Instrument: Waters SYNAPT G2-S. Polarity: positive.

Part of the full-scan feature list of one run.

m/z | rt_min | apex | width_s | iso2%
669.864 | 4.26 | 1.0e3 | 6 | -
323.946 | 4.26 | 9.7e2 | 5 | -
617.876 | 4.26 | 8.8e2 | 5 | -
421.922 | 4.26 | 8.1e2 | 5 | -
717.851 | 4.26 | 7.6e2 | 6 | -
482.116 | 4.26 | 7.1e2 | 10 | -
375.935 | 4.26 | 6.6e2 | 7 | -
376.926 | 4.26 | 6.5e2 | 6 | -
562.854 | 4.26 | 6.1e2 | 5 | -
660.831 | 4.26 | 5.7e2 | 9 | -
619.875 | 4.26 | 5.0e2 | 5 | -
250.982 | 4.26 | 4.8e2 | 8 | -
227.967 | 4.26 | 4.6e2 | 4 | -
178.873 | 4.26 | 4.6e2 | 9 | -
337.087 | 4.26 | 4.3e2 | 6 | -
764.735 | 4.27 | 8.3e2 | 4 | -
571.886 | 4.27 | 7.8e2 | 6 | 41
372.828 | 4.27 | 5.0e2 | 10 | -
512.871 | 4.27 | 4.8e2 | 19 | -
300.912 | 4.27 | 4.3e2 | 10 | -
695.813 | 4.29 | 2.3e3 | 18 | 18
597.836 | 4.29 | 1.1e3 | 14 | -
451.114 | 4.29 | 6.4e2 | 5 | -
568.783 | 4.29 | 5.9e2 | 8 | -
766.734 | 4.29 | 5.7e2 | 12 | -
470.804 | 4.29 | 4.1e2 | 8 | -
666.757 | 4.31 | 8.1e2 | 12 | -
499.860 | 4.31 | 6.3e2 | 10 | -
544.842 | 4.31 | 5.3e2 | 11 | -
671.861 | 4.31 | 5.3e2 | 8 | -
610.848 | 4.31 | 4.2e2 | 18 | -
237.918 | 4.34 | 1.1e3 | 15 | -
644.814 | 4.34 | 4.5e2 | 12 | -
265.111 | 4.35 | 1.4e3 | 6 | -
642.816 | 4.35 | 5.4e2 | 10 | -
827.774 | 4.37 | 1.0e3 | 10 | -
140.937 | 4.37 | 5.7e2 | 16 | -
139.941 | 4.37 | 5.4e2 | 10 | -
730.791 | 4.39 | 5.5e2 | 11 | -
791.781 | 4.42 | 7.0e2 | 11 | -
238.914 | 4.44 | 1.7e3 | 15 | -
633.821 | 4.44 | 4.1e2 | 8 | -
669.866 | 4.51 | 4.8e2 | 5 | -
198.052 | 4.52 | 1.8e3 | 5 | -
176.875 | 4.52 | 1.7e3 | 5 | -
392.906 | 4.52 | 9.6e2 | 5 | -
695.881 | 4.52 | 8.8e2 | 5 | -
303.974 | 4.52 | 6.4e2 | 5 | -
401.949 | 4.52 | 5.9e2 | 4 | -
658.834 | 4.54 | 2.0e3 | 4 | -
462.880 | 4.54 | 1.8e3 | 5 | -
179.982 | 4.54 | 1.3e3 | 4 | -
823.801 | 4.54 | 9.7e2 | 3 | -
464.877 | 4.54 | 7.9e2 | 5 | -
278.951 | 4.54 | 7.6e2 | 8 | -
725.821 | 4.54 | 7.0e2 | 3 | -
625.850 | 4.56 | 1.7e3 | 6 | -
723.823 | 4.56 | 7.4e2 | 5 | -
342.951 | 4.56 | 5.2e2 | 5 | -
368.968 | 4.58 | 1.3e3 | 6 | -
286.120 | 4.58 | 4.6e2 | 7 | -
531.937 | 4.58 | 4.4e2 | 7 | -
264.998 | 4.60 | 2.2e3 | 10 | -
333.334 | 4.60 | 1.8e3 | 14 | -
267.110 | 4.60 | 1.4e3 | 9 | -
250.035 | 4.60 | 7.7e2 | 6 | -
368.899 | 4.60 | 7.1e2 | 11 | -
427.966 | 4.60 | 5.2e2 | 9 | -
815.851 | 4.60 | 4.9e2 | 8 | -
262.069 | 4.60 | 4.1e2 | 11 | -
182.058 | 4.62 | 1.4e3 | 8 | -
652.885 | 4.62 | 9.7e2 | 9 | -
212.080 | 4.62 | 8.8e2 | 7 | -
427.135 | 4.62 | 8.3e2 | 15 | -
262.165 | 4.62 | 6.4e2 | 10 | -
489.917 | 4.62 | 6.3e2 | 12 | -
279.109 | 4.62 | 5.8e2 | 6 | -
128.018 | 4.62 | 5.7e2 | 15 | -
654.885 | 4.62 | 5.3e2 | 5 | -
305.302 | 4.62 | 5.2e2 | 11 | -
378.981 | 4.62 | 4.8e2 | 14 | -
293.030 | 4.62 | 4.3e2 | 8 | -
694.836 | 4.62 | 4.3e2 | 10 | -
777.899 | 4.62 | 4.2e2 | 8 | -
360.361 | 4.64 | 1.6e3 | 18 | -
130.050 | 4.64 | 6.2e2 | 13 | -
188.128 | 4.64 | 4.3e2 | 8 | -
240.160 | 4.66 | 1.8e3 | 4 | -
451.962 | 4.66 | 1.0e3 | 11 | -
199.107 | 4.66 | 7.8e2 | 5 | -
145.049 | 4.66 | 6.6e2 | 8 | -
376.049 | 4.66 | 5.8e2 | 8 | -
496.133 | 4.66 | 4.2e2 | 5 | -
614.930 | 4.66 | 4.2e2 | 11 | -
539.020 | 4.67 | 1.5e3 | 9 | -
163.977 | 4.67 | 1.3e3 | 11 | -
326.947 | 4.67 | 1.1e3 | 12 | -
239.138 | 4.67 | 9.6e2 | 6 | -
124.024 | 4.67 | 6.8e2 | 15 | -
576.974 | 4.67 | 6.1e2 | 10 | -
